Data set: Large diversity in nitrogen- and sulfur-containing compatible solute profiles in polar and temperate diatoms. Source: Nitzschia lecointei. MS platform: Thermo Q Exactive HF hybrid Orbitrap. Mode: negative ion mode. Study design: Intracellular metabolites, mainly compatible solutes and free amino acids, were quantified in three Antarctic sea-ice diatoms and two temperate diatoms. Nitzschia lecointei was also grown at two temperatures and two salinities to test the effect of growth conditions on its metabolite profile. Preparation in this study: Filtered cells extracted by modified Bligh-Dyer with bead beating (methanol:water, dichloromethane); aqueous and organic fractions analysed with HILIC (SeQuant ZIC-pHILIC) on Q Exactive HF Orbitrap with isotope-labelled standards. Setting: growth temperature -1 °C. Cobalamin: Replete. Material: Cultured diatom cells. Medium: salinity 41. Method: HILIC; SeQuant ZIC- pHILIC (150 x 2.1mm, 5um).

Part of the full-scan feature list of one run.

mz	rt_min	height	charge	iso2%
95.024	14.32	4.3e5	-	-
162.067	14.32	3.8e5	-	-
124.051	14.32	3.6e5	-	-
125.035	14.32	2.7e5	-	-
198.078	14.32	2.6e5	-	-
173.046	14.32	2.2e5	-	-
137.035	14.32	2.1e5	-	-
96.056	14.32	2.0e5	-	-
146.035	14.32	1.6e5	-	-
166.062	14.32	1.6e5	-	-
184.062	14.32	1.6e5	-	-
133.040	14.32	1.5e5	-	-
210.078	14.32	1.2e5	-	-
113.035	14.32	1.2e5	-	-
136.051	14.34	5.9e5	-	-
66.009	14.34	4.6e5	-	-
110.035	14.34	3.5e5	-	-
108.019	14.34	3.2e5	-	-
161.046	14.34	2.0e5	-	-
110.024	14.34	1.1e5	-	-
156.056	14.34	9.8e4	-	-
84.008	14.35	1.8e5	-	-
60.869	14.38	5.7e5	-	-
115.039	14.38	1.5e5	-	-
99.925	14.38	1.0e5	-	-
111.019	14.40	1.8e5	-	-
61.010	14.40	1.4e5	-	-
61.027	14.42	3.0e5	-	-
175.024	14.42	2.1e5	-	-
146.024	14.42	1.1e5	-	-
206.163	14.42	8.3e4	-	-
163.062	14.43	5.0e5	-	-
60.973	14.43	1.3e5	-	-
242.873	14.43	1.2e5	-	-
133.051	14.45	4.4e5	-	-
134.071	14.45	1.8e5	-	-
69.008	14.45	1.8e5	-	-
202.073	14.45	1.6e5	-	-
94.029	14.45	1.1e5	-	-
117.928	14.46	1.4e5	-	-
818.264	14.48	2.4e5	2	-
171.012	14.48	1.5e5	-	-
123.901	14.48	1.1e5	-	-
149.046	14.50	2.2e5	-	-
194.905	14.50	2.0e5	-	-
166.054	14.50	1.7e5	-	-
237.125	14.50	9.8e4	-	-
101.060	14.50	9.0e4	-	-
225.089	14.51	1.1e5	-	-
114.935	14.53	1.2e5	-	-
61.027	14.54	3.0e5	-	-
240.871	14.56	2.0e5	-	-
238.870	14.58	1.7e5	-	-
164.035	14.58	8.2e4	-	-
214.080	14.59	2.3e5	-	-
158.934	14.59	1.1e5	-	-
87.044	14.59	1.1e5	-	-
117.018	14.61	2.0e5	-	-
172.062	14.61	1.3e5	-	-
185.083	14.61	1.2e5	-	-
60.869	14.62	5.9e5	-	-
234.872	14.62	1.6e5	-	-
237.871	14.62	1.4e5	-	-
173.083	14.64	1.8e5	-	-
133.059	14.64	1.3e5	-	-
249.970	14.65	1.6e5	-	-
60.974	14.65	1.3e5	-	-
386.034	14.67	2.5e5	-	-
61.009	14.67	1.4e5	-	-
156.942	14.67	1.3e5	-	-
114.935	14.69	1.4e5	-	-
234.923	14.69	1.2e5	-	-
899.289	14.70	1.6e5	-	-
76.969	14.72	3.6e5	-	-
171.012	14.72	1.5e5	-	-
146.035	14.72	1.2e5	-	-
176.932	14.73	2.4e5	-	-
89.023	14.73	1.3e5	-	-
143.107	14.73	1.1e5	-	-
101.060	14.73	1.0e5	-	-
113.035	14.73	8.3e4	-	-
61.027	14.75	2.9e5	-	-
141.001	14.75	1.6e5	-	-
61.017	14.78	4.0e5	-	-
96.056	14.78	1.3e5	-	-
146.024	14.78	1.1e5	-	-
157.012	14.78	1.0e5	-	-
95.979	14.79	1.5e5	-	-
190.974	14.81	8.4e4	-	-
206.163	14.83	9.1e4	-	-
174.067	14.83	8.8e4	-	-
160.051	14.87	1.6e5	-	-
89.013	14.87	1.4e5	-	-
131.035	14.89	5.0e5	-	-
90.009	14.89	3.0e5	-	-
194.930	14.89	1.1e5	-	-
96.976	14.90	1.1e5	-	-
210.908	14.94	1.0e5	-	-
60.869	14.95	6.0e5	-	-
173.083	14.95	1.8e5	-	-
